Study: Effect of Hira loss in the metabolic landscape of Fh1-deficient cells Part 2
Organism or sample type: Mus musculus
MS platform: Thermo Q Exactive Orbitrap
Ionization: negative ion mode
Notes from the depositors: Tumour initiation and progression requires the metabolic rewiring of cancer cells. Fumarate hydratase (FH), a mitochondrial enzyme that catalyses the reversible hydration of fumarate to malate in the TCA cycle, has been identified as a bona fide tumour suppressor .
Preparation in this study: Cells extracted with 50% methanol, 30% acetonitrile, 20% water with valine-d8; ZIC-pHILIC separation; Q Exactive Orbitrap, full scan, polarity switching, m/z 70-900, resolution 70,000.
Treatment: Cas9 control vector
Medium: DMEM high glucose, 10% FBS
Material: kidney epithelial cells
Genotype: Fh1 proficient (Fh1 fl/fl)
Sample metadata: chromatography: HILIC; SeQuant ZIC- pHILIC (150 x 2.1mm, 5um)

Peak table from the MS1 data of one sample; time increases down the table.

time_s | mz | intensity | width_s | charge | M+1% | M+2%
7 | 80.965 | 3.1e5 | 5 | - | - | -
15 | 80.965 | 2.8e5 | 15 | - | - | -
17 | 106.041 | 3.1e5 | 8 | - | - | -
24 | 98.025 | 5.7e5 | 17 | - | - | -
33 | 73.030 | 8.5e5 | 27 | - | - | -
33 | 85.030 | 5.7e5 | 33 | - | - | -
35 | 215.047 | 1.5e5 | 11 | - | - | -
39 | 128.035 | 9.5e5 | 14 | - | - | -
39 | 80.965 | 2.9e5 | 37 | - | - | -
45 | 85.030 | 5.7e5 | 11 | - | - | -
47 | 98.025 | 6.3e5 | 25 | - | - | -
51 | 87.009 | 3.7e5 | 15 | - | - | -
53 | 128.035 | 9.2e5 | 18 | - | - | -
54 | 106.041 | 1.2e5 | 8 | - | - | -
54 | 83.025 | 1.2e5 | 9 | - | - | -
56 | 117.019 | 4.0e5 | 18 | - | - | -
58 | 98.025 | 6.1e5 | 6 | - | - | -
63 | 103.999 | 4.0e5 | 14 | - | - | -
66 | 89.024 | 6.8e5 | 5 | - | - | -
66 | 98.025 | 6.8e5 | 51 | - | - | -
67 | 73.030 | 8.4e5 | 49 | - | - | -
70 | 883.536 | 1.1e6 | 9 | 1 | 46 | -
70 | 834.529 | 1.0e6 | 7 | 1 | 69 | -
70 | 797.535 | 9.6e5 | 9 | 1 | 52 | -
70 | 859.536 | 8.6e5 | 10 | 1 | 51 | -
70 | 795.519 | 7.8e5 | 9 | 1 | 43 | -
70 | 812.547 | 7.7e5 | 7 | 1 | 45 | 25
70 | 836.545 | 7.2e5 | 9 | 1 | 45 | 29
70 | 810.531 | 6.1e5 | 7 | 1 | 45 | -
70 | 793.504 | 5.0e5 | 7 | 1 | 40 | -
70 | 799.550 | 4.3e5 | 7 | 1 | 61 | 28
70 | 821.534 | 3.9e5 | 7 | 1 | 56 | -
70 | 808.513 | 3.6e5 | 9 | 1 | 47 | -
70 | 817.504 | 2.9e5 | 7 | - | - | -
70 | 791.489 | 2.8e5 | 7 | - | - | -
70 | 767.489 | 2.6e5 | 7 | 1 | 50 | -
70 | 823.548 | 2.1e5 | 6 | 1 | 83 | -
70 | 402.527 | 1.9e5 | 9 | - | - | -
70 | 806.500 | 1.8e5 | 9 | - | - | -
70 | 845.533 | 1.6e5 | 7 | - | - | -
70 | 832.513 | 1.6e5 | 7 | - | - | -
70 | 831.504 | 1.4e5 | 10 | - | - | -
70 | 881.520 | 1.3e5 | 11 | - | - | -
70 | 825.562 | 9.4e4 | 6 | - | - | -
70 | 841.504 | 8.5e4 | 7 | - | - | -
71 | 771.520 | 1.1e6 | 9 | 1 | 76 | -
71 | 786.531 | 1.1e6 | 9 | 1 | 48 | -
71 | 861.551 | 8.4e5 | 7 | 1 | 47 | -
71 | 769.504 | 7.6e5 | 9 | 1 | 42 | -
71 | 819.519 | 6.8e5 | 9 | 1 | 47 | -
71 | 833.520 | 6.6e5 | 11 | - | - | -
71 | 732.483 | 6.4e5 | 10 | 1 | 35 | -
71 | 465.305 | 6.4e5 | 10 | 1 | 31 | -
71 | 857.520 | 6.1e5 | 9 | 1 | 47 | -
71 | 758.500 | 5.9e5 | 9 | 1 | 41 | -
71 | 743.489 | 5.2e5 | 10 | 1 | 50 | -
71 | 489.278 | 5.0e5 | 7 | 1 | 28 | -
71 | 784.516 | 3.5e5 | 9 | 1 | 34 | -
71 | 807.504 | 3.1e5 | 9 | - | - | -
71 | 719.488 | 3.1e5 | 9 | - | - | -
71 | 717.473 | 2.6e5 | 9 | 1 | 63 | -
71 | 843.519 | 2.1e5 | 6 | 1 | 33 | -
71 | 726.105 | 1.5e5 | 7 | - | - | -
71 | 782.500 | 1.5e5 | 7 | - | - | -
71 | 855.504 | 1.4e5 | 9 | - | - | -
71 | 840.578 | 1.2e5 | 7 | - | - | -
71 | 741.473 | 1.1e5 | 7 | - | - | -
71 | 873.552 | 1.0e5 | 7 | - | - | -
71 | 805.490 | 8.7e4 | 7 | - | - | -
72 | 722.515 | 1.0e6 | 17 | 1 | 47 | -
72 | 535.284 | 7.8e5 | 9 | 1 | 28 | -
72 | 750.545 | 7.2e5 | 19 | 1 | 51 | -
72 | 724.530 | 4.8e5 | 19 | 1 | 42 | -
72 | 365.343 | 3.8e5 | 12 | 1 | 29 | -
72 | 742.541 | 3.4e5 | 21 | 1 | 53 | -
72 | 831.598 | 2.7e5 | 20 | - | - | -
72 | 736.493 | 2.5e5 | 15 | 1 | 40 | -
72 | 441.204 | 2.1e5 | 10 | - | - | -
72 | 367.359 | 2.0e5 | 12 | - | - | -
72 | 698.514 | 1.2e5 | 16 | - | - | -
72 | 587.888 | 1.2e5 | 5 | - | - | -
72 | 421.227 | 1.0e5 | 10 | - | - | -
72 | 617.420 | 9.0e4 | 10 | - | - | -
73 | 866.557 | 6.8e5 | 16 | 1 | 51 | -
73 | 854.594 | 6.2e5 | 15 | - | - | -
73 | 273.128 | 6.1e5 | 14 | 2 | 37 | -
73 | 852.577 | 5.0e5 | 15 | 1 | 46 | -
73 | 714.509 | 4.2e5 | 16 | 1 | 47 | -
73 | 738.508 | 4.2e5 | 16 | 1 | 49 | -
73 | 720.498 | 3.7e5 | 12 | 1 | 47 | -
73 | 767.544 | 3.2e5 | 7 | 1 | 52 | -
73 | 653.407 | 3.0e5 | 11 | 1 | 49 | -
73 | 534.490 | 2.6e5 | 12 | 1 | 52 | -
73 | 856.609 | 2.6e5 | 17 | 1 | 63 | -
73 | 671.467 | 2.6e5 | 20 | - | - | -
73 | 896.604 | 2.5e5 | 14 | 1 | 58 | -
73 | 671.419 | 1.7e5 | 7 | 1 | 53 | -
73 | 673.482 | 1.7e5 | 21 | - | - | -
73 | 536.506 | 1.5e5 | 7 | - | - | -
73 | 409.312 | 1.3e5 | 7 | - | - | -
73 | 878.593 | 1.3e5 | 15 | - | - | -
73 | 559.347 | 1.3e5 | 10 | - | - | -
75 | 806.593 | 7.4e5 | 19 | 1 | 47 | 16
75 | 599.359 | 5.8e5 | 14 | 1 | 44 | 18
75 | 802.562 | 4.4e5 | 19 | 1 | 55 | -
75 | 826.562 | 3.8e5 | 15 | - | - | -
75 | 892.573 | 2.9e5 | 14 | 1 | 56 | -
75 | 716.525 | 2.6e5 | 20 | - | - | -
75 | 645.451 | 2.6e5 | 19 | 1 | 36 | -
75 | 740.526 | 2.3e5 | 19 | 1 | 51 | -
75 | 339.327 | 2.0e5 | 16 | - | - | -
75 | 688.494 | 2.0e5 | 17 | - | - | -
75 | 397.227 | 1.8e5 | 16 | - | - | -
75 | 313.079 | 1.6e5 | 21 | - | - | -
75 | 880.609 | 1.5e5 | 19 | - | - | -
75 | 465.289 | 1.3e5 | 16 | - | - | -
75 | 669.402 | 1.3e5 | 11 | - | - | -
75 | 355.286 | 1.0e5 | 11 | - | - | -
75 | 860.604 | 9.6e4 | 11 | - | - | -
75 | 90.955 | 8.4e4 | 6 | - | - | -
76 | 870.589 | 1.1e6 | 17 | 1 | 49 | -
76 | 778.562 | 1.1e6 | 20 | 1 | 54 | -
76 | 339.200 | 1.0e6 | 15 | 1 | 23 | -
76 | 806.556 | 6.2e5 | 17 | - | - | -
76 | 894.589 | 4.9e5 | 15 | 1 | 39 | -
76 | 830.593 | 4.9e5 | 17 | - | - | -
76 | 832.572 | 4.4e5 | 17 | 1 | 44 | -
76 | 814.525 | 3.5e5 | 15 | 1 | 45 | -
76 | 577.358 | 2.6e5 | 15 | 1 | 37 | -
76 | 309.280 | 2.5e5 | 15 | - | - | -
76 | 433.141 | 2.0e5 | 14 | - | - | -
76 | 834.585 | 1.8e5 | 22 | - | - | -
76 | 686.478 | 1.7e5 | 19 | - | - | -
76 | 850.562 | 1.5e5 | 15 | - | - | -
76 | 700.530 | 1.3e5 | 9 | - | - | -
76 | 699.498 | 1.2e5 | 19 | - | - | -
76 | 441.253 | 1.1e5 | 12 | - | - | -
76 | 88.064 | 9.3e4 | 10 | - | - | -
76 | 808.564 | 8.6e4 | 9 | - | - | -
77 | 804.578 | 9.0e5 | 19 | 1 | 48 | -
77 | 766.525 | 8.8e5 | 14 | 1 | 45 | -
77 | 828.578 | 6.0e5 | 17 | 1 | 59 | -
77 | 872.604 | 5.9e5 | 17 | 1 | 54 | -
77 | 840.541 | 5.0e5 | 17 | 1 | 58 | -
77 | 326.234 | 5.0e5 | 14 | - | - | -
77 | 279.233 | 5.0e5 | 14 | 1 | 23 | -
77 | 311.100 | 4.1e5 | 12 | - | - | -
77 | 804.541 | 3.9e5 | 17 | 1 | 50 | -
77 | 855.597 | 3.2e5 | 15 | - | - | -
77 | 788.511 | 2.9e5 | 15 | 1 | 46 | -
77 | 327.233 | 2.7e5 | 14 | - | - | -
77 | 353.201 | 2.7e5 | 15 | - | - | -
77 | 303.233 | 2.1e5 | 14 | - | - | -
77 | 329.249 | 1.6e5 | 12 | - | - | -
77 | 307.265 | 1.4e5 | 11 | - | - | -
77 | 337.206 | 1.4e5 | 9 | - | - | -
77 | 417.359 | 1.3e5 | 9 | - | - | -
77 | 354.248 | 1.3e5 | 11 | - | - | -
77 | 712.494 | 1.3e5 | 12 | - | - | -
77 | 381.231 | 1.2e5 | 19 | - | - | -
77 | 858.587 | 1.0e5 | 9 | - | - | -
78 | 297.153 | 1.1e6 | 11 | 1 | 20 | -
78 | 761.547 | 6.6e5 | 20 | 1 | 46 | -
78 | 776.547 | 6.3e5 | 17 | 1 | 46 | -
78 | 241.218 | 5.0e5 | 12 | - | - | -
78 | 778.525 | 4.2e5 | 17 | 1 | 46 | -
78 | 305.249 | 3.6e5 | 12 | - | - | -
78 | 271.228 | 3.2e5 | 10 | - | - | -
78 | 135.066 | 3.2e5 | 6 | - | - | -
78 | 342.229 | 2.8e5 | 11 | - | - | -
78 | 328.232 | 2.4e5 | 14 | - | - | -
78 | 225.186 | 2.2e5 | 11 | - | - | -
78 | 827.566 | 2.2e5 | 16 | - | - | -
78 | 267.233 | 1.9e5 | 15 | - | - | -
78 | 726.546 | 1.6e5 | 16 | 1 | 60 | -
78 | 313.105 | 1.2e5 | 7 | - | - | -
78 | 295.228 | 1.2e5 | 9 | - | - | -
78 | 898.617 | 1.1e5 | 10 | - | - | -
78 | 744.553 | 9.6e4 | 11 | - | - | -
78 | 277.218 | 9.5e4 | 6 | - | - | -
78 | 717.528 | 9.2e4 | 11 | - | - | -
78 | 507.275 | 9.2e4 | 6 | - | - | -
80 | 269.132 | 6.8e5 | 9 | 1 | 28 | -
80 | 389.328 | 4.0e5 | 18 | 1 | 35 | -
80 | 735.532 | 2.4e5 | 16 | 1 | 63 | -
80 | 832.608 | 2.4e5 | 20 | 1 | 63 | -
80 | 415.344 | 2.3e5 | 19 | - | - | -
80 | 297.244 | 2.2e5 | 14 | - | - | -
80 | 698.558 | 2.0e5 | 16 | - | - | -
80 | 313.239 | 1.4e5 | 8 | - | - | -
80 | 643.436 | 1.4e5 | 15 | - | - | -
80 | 696.499 | 8.9e4 | 12 | - | - | -
81 | 236.106 | 1.0e6 | 7 | - | - | -
81 | 251.096 | 9.8e5 | 8 | - | - | -
81 | 341.306 | 8.8e5 | 18 | 1 | 26 | -
81 | 239.060 | 5.6e5 | 19 | - | - | -
81 | 247.170 | 4.3e5 | 10 | - | - | -
81 | 404.151 | 4.1e5 | 14 | - | - | -
81 | 509.289 | 3.4e5 | 15 | 1 | 33 | -
81 | 231.175 | 2.9e5 | 10 | - | - | -
